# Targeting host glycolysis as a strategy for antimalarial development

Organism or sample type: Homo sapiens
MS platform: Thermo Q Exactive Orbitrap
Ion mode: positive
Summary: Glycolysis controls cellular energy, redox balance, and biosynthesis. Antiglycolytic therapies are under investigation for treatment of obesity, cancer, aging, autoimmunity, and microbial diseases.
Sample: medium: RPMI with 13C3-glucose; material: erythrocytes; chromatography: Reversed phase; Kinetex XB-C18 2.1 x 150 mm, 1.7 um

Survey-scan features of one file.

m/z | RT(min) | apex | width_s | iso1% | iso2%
274.092 | 2.01 | 3.7e5 | 35 | - | -
128.951 | 2.02 | 1.5e6 | 19 | - | -
88.507 | 2.02 | 5.8e5 | 44 | - | -
81.018 | 2.04 | 4.7e7 | 3 | - | -
81.018 | 2.06 | 5.1e7 | 6 | - | -
109.020 | 2.06 | 4.7e5 | 53 | - | -
79.022 | 2.07 | 9.3e8 | 3 | - | -
100.015 | 2.07 | 4.3e5 | 12 | - | -
114.092 | 2.09 | 2.7e6 | 7 | - | -
130.050 | 2.10 | 2.3e6 | 42 | - | -
120.081 | 2.10 | 1.4e6 | 9 | - | -
81.018 | 2.14 | 4.3e7 | 3 | - | -
79.016 | 2.14 | 5.5e5 | 4 | - | -
113.964 | 2.15 | 1.6e6 | 30 | - | -
97.512 | 2.15 | 6.8e5 | 53 | - | -
79.030 | 2.17 | 6.4e5 | 10 | - | -
79.014 | 2.17 | 4.7e5 | 3 | - | -
79.022 | 2.20 | 7.4e8 | 8 | - | -
81.027 | 2.20 | 1.4e6 | 6 | - | -
81.026 | 2.22 | 1.7e6 | 6 | - | -
113.964 | 2.24 | 1.8e6 | 3 | - | -
81.018 | 2.30 | 3.1e7 | 13 | - | -
79.020 | 2.30 | 4.8e6 | 7 | - | -
113.964 | 2.31 | 1.9e6 | 4 | - | -
100.015 | 2.31 | 3.4e5 | 19 | - | -
307.083 | 2.33 | 1.2e6 | 26 | 28 | -
79.022 | 2.38 | 6.0e8 | 8 | - | -
81.521 | 2.39 | 4.3e5 | 53 | - | -
81.018 | 2.40 | 1.9e7 | 3 | - | -
79.022 | 2.44 | 4.6e8 | 7 | - | -
81.018 | 2.49 | 1.9e7 | 5 | - | -
102.035 | 2.50 | 4.1e5 | 29 | - | -
79.015 | 2.50 | 3.2e5 | 7 | - | -
74.061 | 2.52 | 8.1e6 | 4 | - | -
81.018 | 2.53 | 2.1e7 | 8 | - | -
70.014 | 2.54 | 7.6e5 | 41 | - | -
79.022 | 2.58 | 3.5e8 | 4 | - | -
111.021 | 2.58 | 5.8e5 | 39 | - | -
120.081 | 2.59 | 3.8e6 | 37 | 11 | -
184.986 | 2.59 | 7.4e5 | 41 | - | -
186.981 | 2.59 | 3.4e5 | 35 | - | -
166.087 | 2.60 | 4.3e6 | 35 | 10 | -
141.959 | 2.60 | 1.0e6 | 38 | - | -
135.946 | 2.60 | 8.2e5 | 37 | - | -
159.969 | 2.60 | 4.5e5 | 39 | - | -
143.959 | 2.60 | 4.1e5 | 35 | - | -
161.970 | 2.60 | 4.0e5 | 37 | - | -
280.163 | 2.60 | 3.5e5 | 6 | - | -
156.966 | 2.60 | 3.4e5 | 37 | - | -
74.061 | 2.61 | 8.7e6 | 4 | - | -
238.928 | 2.61 | 4.9e5 | 23 | - | -
182.985 | 2.61 | 4.3e5 | 39 | - | -
210.933 | 2.61 | 3.9e5 | 23 | - | -
139.988 | 2.62 | 5.6e5 | 49 | - | -
116.972 | 2.62 | 5.5e5 | 49 | - | -
154.990 | 2.62 | 5.0e5 | 39 | - | -
79.022 | 2.64 | 3.1e8 | 10 | - | -
81.018 | 2.66 | 1.5e7 | 3 | - | -
74.061 | 2.67 | 8.6e6 | 8 | - | -
81.018 | 2.69 | 1.5e7 | 8 | - | -
100.076 | 2.72 | 9.8e6 | 79 | - | -
81.018 | 2.77 | 1.4e7 | 3 | - | -
100.076 | 2.77 | 1.2e7 | 3 | - | -
74.061 | 2.77 | 9.2e6 | 5 | - | -
79.022 | 2.79 | 2.8e8 | 10 | - | -
81.018 | 2.85 | 1.1e7 | 3 | - | -
100.076 | 2.86 | 1.3e7 | 9 | - | -
74.061 | 2.88 | 8.8e6 | 8 | - | -
81.018 | 2.98 | 1.1e7 | 5 | - | -
